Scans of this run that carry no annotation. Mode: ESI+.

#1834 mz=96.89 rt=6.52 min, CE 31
mz=55.15 int=25
mz=69.15 int=31
mz=79.13 int=100

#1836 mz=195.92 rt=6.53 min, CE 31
mz=163.97 int=100

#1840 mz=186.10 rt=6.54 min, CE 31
mz=104.07 int=4
mz=110.15 int=62
mz=111.13 int=6
mz=120.08 int=4
mz=123.13 int=14
mz=125.17 int=7
mz=126.17 int=9
mz=139.11 int=20
mz=140.16 int=11
mz=141.05 int=12
mz=142.12 int=4
mz=143.10 int=14
mz=149.15 int=7
mz=151.16 int=7
mz=152.94 int=8
mz=154.03 int=7
mz=154.97 int=6
mz=157.10 int=22
mz=158.08 int=8
mz=159.02 int=6
mz=167.07 int=100
mz=168.27 int=44
mz=169.02 int=58
mz=170.03 int=42

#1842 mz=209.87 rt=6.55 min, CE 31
mz=163.03 int=8
mz=163.98 int=7
mz=177.89 int=100

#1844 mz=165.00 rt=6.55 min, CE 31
mz=118.02 int=8
mz=132.02 int=32
mz=132.97 int=100
mz=133.97 int=19

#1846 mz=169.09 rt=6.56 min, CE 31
mz=107.13 int=8
mz=123.13 int=17
mz=136.99 int=32
mz=141.17 int=22
mz=150.25 int=16
mz=151.08 int=100
mz=152.10 int=4

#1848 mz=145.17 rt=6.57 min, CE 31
mz=85.12 int=12
mz=99.10 int=30
mz=127.04 int=100

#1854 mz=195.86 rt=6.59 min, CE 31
mz=164.06 int=100

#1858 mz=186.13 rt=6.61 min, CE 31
mz=77.18 int=5
mz=95.13 int=6
mz=104.15 int=8
mz=110.06 int=63
mz=111.11 int=9
mz=120.02 int=9
mz=123.20 int=28
mz=125.05 int=6
mz=126.08 int=6
mz=138.11 int=5
mz=139.10 int=16
mz=140.11 int=11
mz=141.01 int=10
mz=141.94 int=5
mz=142.99 int=23
mz=149.14 int=10
mz=151.03 int=16
mz=153.01 int=9
mz=154.00 int=11
mz=155.07 int=4
mz=157.11 int=23
mz=158.11 int=8
mz=159.14 int=8
mz=167.04 int=98
mz=168.19 int=52
mz=169.03 int=100
mz=169.99 int=73

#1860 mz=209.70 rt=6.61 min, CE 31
mz=139.06 int=5
mz=163.00 int=11
mz=164.01 int=7
mz=167.17 int=5
mz=177.88 int=100

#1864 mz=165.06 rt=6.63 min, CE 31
mz=117.99 int=8
mz=132.02 int=33
mz=132.99 int=100
mz=133.97 int=20

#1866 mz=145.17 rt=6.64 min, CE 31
mz=85.13 int=13
mz=99.09 int=30
mz=102.04 int=5
mz=127.05 int=100

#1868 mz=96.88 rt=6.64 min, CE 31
mz=55.19 int=13
mz=69.22 int=23
mz=79.02 int=100

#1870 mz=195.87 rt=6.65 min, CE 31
mz=164.08 int=100

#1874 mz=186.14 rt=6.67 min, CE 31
mz=77.14 int=5
mz=95.15 int=7
mz=104.11 int=9
mz=110.14 int=42
mz=111.15 int=6
mz=120.08 int=10
mz=123.20 int=23
mz=126.07 int=8
mz=139.13 int=12
mz=140.10 int=11
mz=141.02 int=6
mz=143.04 int=15
mz=149.11 int=5
mz=150.54 int=6
mz=151.21 int=8
mz=153.11 int=4
mz=154.07 int=5
mz=157.11 int=17
mz=158.19 int=5
mz=167.06 int=66
mz=168.22 int=38
mz=169.06 int=100
mz=170.10 int=56

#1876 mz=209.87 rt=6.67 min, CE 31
mz=162.98 int=4
mz=163.97 int=6
mz=177.90 int=100

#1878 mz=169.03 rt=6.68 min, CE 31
mz=107.14 int=8
mz=123.15 int=14
mz=137.03 int=15
mz=141.19 int=22
mz=150.24 int=15
mz=151.06 int=100

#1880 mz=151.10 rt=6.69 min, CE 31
mz=93.20 int=8
mz=107.11 int=100
mz=109.18 int=21
mz=122.06 int=5
mz=123.11 int=31
mz=132.02 int=26
mz=133.00 int=62

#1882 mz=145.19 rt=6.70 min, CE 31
mz=85.10 int=12
mz=99.10 int=27
mz=127.02 int=100

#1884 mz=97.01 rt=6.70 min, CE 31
mz=55.16 int=7
mz=69.13 int=16
mz=79.05 int=100

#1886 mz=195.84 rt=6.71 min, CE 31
mz=163.94 int=100

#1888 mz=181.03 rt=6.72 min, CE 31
mz=133.15 int=47
mz=134.15 int=78
mz=135.09 int=24
mz=148.99 int=100
mz=152.05 int=11
mz=153.03 int=4
mz=162.06 int=6
mz=163.10 int=18

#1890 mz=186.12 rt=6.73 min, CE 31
mz=77.04 int=5
mz=95.15 int=7
mz=104.15 int=7
mz=110.10 int=39
mz=111.16 int=6
mz=120.07 int=9
mz=123.13 int=26
mz=126.11 int=6
mz=139.12 int=13
mz=140.17 int=7
mz=141.05 int=4
mz=142.92 int=18
mz=149.19 int=6
mz=151.16 int=13
mz=153.03 int=4
mz=157.08 int=12
mz=158.11 int=6
mz=167.08 int=62
mz=168.21 int=38
mz=169.07 int=100
mz=170.00 int=69

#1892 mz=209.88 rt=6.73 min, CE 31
mz=139.05 int=4
mz=163.08 int=6
mz=164.03 int=6
mz=177.94 int=100

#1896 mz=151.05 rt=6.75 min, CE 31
mz=93.12 int=9
mz=107.11 int=100
mz=109.19 int=19
mz=122.08 int=7
mz=123.12 int=27
mz=131.95 int=58
mz=133.00 int=67

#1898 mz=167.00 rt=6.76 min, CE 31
mz=95.09 int=4
mz=105.06 int=6
mz=107.00 int=8
mz=120.12 int=85
mz=121.12 int=43
mz=123.10 int=14
mz=125.12 int=9
mz=132.98 int=4
mz=133.98 int=13
mz=134.96 int=100
mz=136.09 int=5
mz=138.11 int=11
mz=139.12 int=24
mz=148.18 int=10
mz=149.07 int=58
mz=150.10 int=8

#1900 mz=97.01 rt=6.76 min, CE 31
mz=55.16 int=8
mz=68.55 int=4
mz=69.23 int=15
mz=79.13 int=100

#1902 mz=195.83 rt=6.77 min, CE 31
mz=163.93 int=100

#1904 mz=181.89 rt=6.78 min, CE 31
mz=133.16 int=52
mz=134.13 int=100
mz=135.12 int=50
mz=136.10 int=7
mz=149.02 int=54
mz=150.06 int=5
mz=153.07 int=5
mz=154.08 int=9
mz=163.08 int=13
mz=164.07 int=13

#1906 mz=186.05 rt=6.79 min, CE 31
mz=77.14 int=6
mz=95.08 int=9
mz=104.16 int=9
mz=110.09 int=44
mz=111.12 int=5
mz=120.07 int=9
mz=123.19 int=28
mz=125.15 int=4
mz=126.13 int=8
mz=139.13 int=17
mz=140.16 int=9
mz=141.14 int=4
mz=142.49 int=8
mz=143.16 int=16
mz=149.10 int=9
mz=150.59 int=7
mz=151.21 int=9
mz=153.03 int=8
mz=157.10 int=18
mz=158.13 int=9
mz=167.11 int=91
mz=168.29 int=42
mz=169.06 int=100
mz=170.09 int=91

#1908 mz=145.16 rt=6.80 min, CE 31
mz=85.12 int=15
mz=98.27 int=4
mz=99.10 int=29
mz=101.99 int=5
mz=127.03 int=100

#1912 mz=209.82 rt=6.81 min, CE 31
mz=139.09 int=6
mz=163.05 int=10
mz=164.07 int=6
mz=167.09 int=5
mz=177.92 int=100
mz=192.01 int=4

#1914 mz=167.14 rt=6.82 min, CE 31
mz=105.13 int=6
mz=107.06 int=13
mz=109.18 int=6
mz=120.13 int=100
mz=121.18 int=54
mz=122.12 int=4
mz=123.14 int=18
mz=124.18 int=6
mz=125.15 int=15
mz=134.07 int=5
mz=134.95 int=88
mz=138.16 int=15
mz=139.09 int=29
mz=140.15 int=4
mz=148.13 int=11
mz=149.03 int=81
mz=150.10 int=16

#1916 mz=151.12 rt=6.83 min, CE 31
mz=93.18 int=9
mz=107.11 int=100
mz=109.10 int=21
mz=123.12 int=25
mz=131.93 int=46
mz=133.03 int=53

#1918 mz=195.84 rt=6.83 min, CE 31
mz=163.90 int=100
mz=177.09 int=5
mz=178.02 int=7

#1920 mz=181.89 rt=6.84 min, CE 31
mz=133.14 int=47
mz=134.15 int=100
mz=135.11 int=52
mz=136.12 int=8
mz=148.96 int=34
mz=150.03 int=4
mz=153.12 int=4
mz=154.13 int=10
mz=163.15 int=13
mz=164.04 int=17

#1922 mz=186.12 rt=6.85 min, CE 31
mz=77.12 int=6
mz=95.12 int=9
mz=104.12 int=11
mz=110.07 int=38
mz=120.07 int=11
mz=123.18 int=24
mz=138.23 int=6
mz=139.17 int=12
mz=140.14 int=7
mz=141.15 int=4
mz=142.48 int=4
mz=143.14 int=14
mz=149.08 int=5
mz=151.12 int=14
mz=153.03 int=4
mz=157.16 int=14
mz=158.12 int=5
mz=167.08 int=63
mz=168.24 int=39
mz=169.05 int=100
mz=170.04 int=89

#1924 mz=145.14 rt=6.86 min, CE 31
mz=85.13 int=14
mz=99.07 int=29
mz=102.03 int=5
mz=126.18 int=5
mz=127.06 int=100

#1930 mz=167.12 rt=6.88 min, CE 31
mz=105.17 int=4
mz=107.17 int=11
mz=109.21 int=4
mz=120.12 int=100
mz=121.10 int=49
mz=122.21 int=4
mz=123.08 int=12
mz=124.07 int=5
mz=125.14 int=12
mz=134.96 int=29
mz=136.06 int=5
mz=138.11 int=11
mz=139.13 int=26
mz=148.16 int=15
mz=149.08 int=66
mz=150.14 int=16

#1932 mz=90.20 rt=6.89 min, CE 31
mz=59.32 int=5
mz=61.38 int=23
mz=62.14 int=56
mz=72.07 int=100
mz=73.13 int=13

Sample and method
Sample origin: Rattus norvegicus
MS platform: Thermo Q Exactive Orbitrap
Study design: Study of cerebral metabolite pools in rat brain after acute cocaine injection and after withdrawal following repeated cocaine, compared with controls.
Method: positive mode, reversed phase C18-PFP
Material: brain tissue
Sample: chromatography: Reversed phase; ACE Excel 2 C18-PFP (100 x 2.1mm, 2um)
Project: Cocaine administration and withdrawal
